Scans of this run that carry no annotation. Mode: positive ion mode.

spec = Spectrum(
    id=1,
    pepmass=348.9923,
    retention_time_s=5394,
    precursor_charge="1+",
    peakList={88.9527: 9, 151.1612: 8, 166.9280: 12, 179.1397: 8, 186.9675: 8, 195.1069: 10, 205.0073: 15, 211.1180: 17, 245.2870: 8, 273.1601: 16, 279.2521: 9, 281.3164: 9, 287.2964: 12, 289.1413: 47, 291.2485: 40, 292.2829: 16, 293.9084: 8, 305.3626: 25, 307.2354: 30, 313.3089: 20, 331.2481: 100, 332.1126: 19}
)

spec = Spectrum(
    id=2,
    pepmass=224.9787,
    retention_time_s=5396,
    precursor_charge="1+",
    peakList={109.0219: 11, 111.0747: 5, 117.1590: 4, 122.9662: 5, 125.0481: 4, 139.0669: 9, 150.1322: 7, 151.1376: 9, 165.0599: 16, 166.1662: 9, 167.0188: 4, 168.2191: 21, 179.0806: 18, 179.9373: 6, 182.1766: 6, 183.1208: 15, 183.9686: 7, 189.0906: 14, 193.1321: 5, 206.2155: 8, 207.1947: 100, 208.1730: 18}
)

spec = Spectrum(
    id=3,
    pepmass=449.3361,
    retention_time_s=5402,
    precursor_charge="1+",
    peakList={85.0734: 12, 141.0841: 39, 142.1127: 36, 289.3030: 14, 290.2442: 51, 291.1344: 43, 309.2814: 16, 347.2917: 15, 363.9155: 9, 365.1037: 19, 367.1969: 19, 375.3347: 14, 389.2468: 49, 390.1343: 22, 391.2562: 32, 393.6566: 10, 405.4021: 19, 407.4085: 24, 408.4134: 14, 413.4273: 13, 431.4954: 100, 432.4274: 23}
)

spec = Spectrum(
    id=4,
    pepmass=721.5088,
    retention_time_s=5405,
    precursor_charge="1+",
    peakList={184.0584: 54, 335.3411: 19, 345.1887: 23, 371.3886: 22, 493.3978: 22, 591.3613: 22, 597.6647: 27, 636.6245: 27, 637.4603: 21, 639.2786: 25, 645.6218: 28, 647.5406: 25, 661.5282: 100, 662.6389: 19, 663.9408: 18, 665.0540: 25, 676.8300: 22, 685.4723: 19, 686.5621: 32, 703.0044: 62, 704.1261: 72, 705.3858: 30}
)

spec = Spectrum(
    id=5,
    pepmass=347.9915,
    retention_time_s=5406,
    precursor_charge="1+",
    peakList={109.0369: 11, 174.0973: 11, 186.0466: 12, 187.1032: 13, 211.1933: 10, 217.1688: 11, 230.1457: 11, 247.0960: 11, 248.0022: 14, 262.3075: 16, 263.1642: 20, 265.8758: 12, 287.2473: 14, 288.2616: 53, 290.1561: 37, 291.1998: 15, 304.2298: 32, 305.3551: 21, 313.2145: 46, 329.2780: 64, 330.2675: 100, 331.1464: 34}
)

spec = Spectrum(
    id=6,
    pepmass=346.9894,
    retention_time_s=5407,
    peakList={127.0904: 13, 164.1013: 15, 179.1889: 18, 186.9541: 55, 189.0620: 12, 203.2032: 23, 224.1950: 13, 227.0638: 9, 255.3216: 15, 261.1990: 11, 265.0723: 36, 287.1457: 46, 288.1712: 24, 289.0327: 12, 291.2346: 15, 293.0872: 14, 303.0279: 20, 305.3067: 25, 318.3676: 15, 328.3073: 22, 329.3866: 100, 330.2741: 36}
)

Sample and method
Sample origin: Homo sapiens
Mass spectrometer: LTQ Orbitrap Velos
Material: Calu-3 2B4 cells
Method: lipidomics, positive mode
Time: 0 hours
Treatment: MERS-CoV delta16 mutant infection
Project: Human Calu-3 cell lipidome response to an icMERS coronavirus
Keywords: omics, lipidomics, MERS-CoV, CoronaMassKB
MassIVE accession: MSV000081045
